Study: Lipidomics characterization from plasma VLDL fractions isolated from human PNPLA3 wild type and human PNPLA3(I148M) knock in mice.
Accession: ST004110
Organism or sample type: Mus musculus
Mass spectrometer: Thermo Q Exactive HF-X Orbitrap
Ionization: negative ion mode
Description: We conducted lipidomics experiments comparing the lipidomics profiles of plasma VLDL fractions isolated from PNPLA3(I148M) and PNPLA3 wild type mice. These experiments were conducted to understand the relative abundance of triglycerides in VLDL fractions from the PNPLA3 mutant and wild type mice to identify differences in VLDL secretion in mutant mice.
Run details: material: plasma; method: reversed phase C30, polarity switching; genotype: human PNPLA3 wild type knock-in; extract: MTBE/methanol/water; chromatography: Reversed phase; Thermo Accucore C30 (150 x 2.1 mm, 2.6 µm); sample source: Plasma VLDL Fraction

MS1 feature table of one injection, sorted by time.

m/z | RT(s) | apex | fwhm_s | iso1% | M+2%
510.4974 | 1147 | 9.7e4 | 34 | - | -
292.0903 | 1147 | 6.6e4 | 18 | - | -
260.9159 | 1147 | 6.6e4 | 24 | - | -
224.9403 | 1148 | 1.5e5 | 16 | - | -
313.0465 | 1148 | 9.8e4 | 22 | - | -
203.0205 | 1148 | 8.8e4 | 65 | - | -
384.0837 | 1148 | 7.9e4 | 17 | - | -
229.9374 | 1148 | 7.3e4 | 13 | - | -
204.9700 | 1148 | 6.2e4 | 14 | - | -
552.9427 | 1149 | 8.3e4 | 8 | - | -
255.1093 | 1149 | 6.1e4 | 5 | - | -
498.7852 | 1150 | 2.3e5 | 15 | - | -
509.4941 | 1150 | 2.1e5 | 25 | - | -
356.9012 | 1150 | 1.8e5 | 12 | - | -
258.9164 | 1150 | 1.1e5 | 12 | - | -
249.2142 | 1150 | 8.5e4 | 6 | - | -
350.8675 | 1150 | 7.6e4 | 4 | - | -
536.8639 | 1151 | 9.6e4 | 33 | - | -
249.1200 | 1151 | 9.5e4 | 28 | - | -
624.8595 | 1151 | 7.9e4 | 12 | - | -
399.9598 | 1151 | 7.1e4 | 8 | - | -
301.5247 | 1151 | 6.4e4 | 18 | - | -
202.9178 | 1152 | 1.3e5 | 151 | - | -
249.0020 | 1153 | 2.6e5 | 7 | - | -
315.0820 | 1153 | 9.2e4 | 6 | - | -
325.0340 | 1154 | 8.3e4 | 6 | - | -
500.9063 | 1154 | 6.5e4 | 9 | - | -
276.1040 | 1154 | 6.5e4 | 7 | - | -
541.4832 | 1155 | 7.6e4 | 11 | - | -
731.6223 | 1156 | 1.0e5 | 32 | - | -
579.5729 | 1156 | 6.0e4 | 11 | - | -
225.8969 | 1157 | 1.7e5 | 13 | - | -
371.9015 | 1157 | 1.4e5 | 8 | - | -
367.9069 | 1157 | 1.3e5 | 10 | - | -
560.8762 | 1157 | 1.3e5 | 4 | - | -
690.9553 | 1157 | 1.1e5 | 13 | - | -
390.8713 | 1157 | 9.7e4 | 4 | - | -
439.8890 | 1157 | 8.5e4 | 37 | - | -
411.3848 | 1157 | 7.6e4 | 15 | - | -
498.7849 | 1158 | 2.1e5 | 3 | - | -
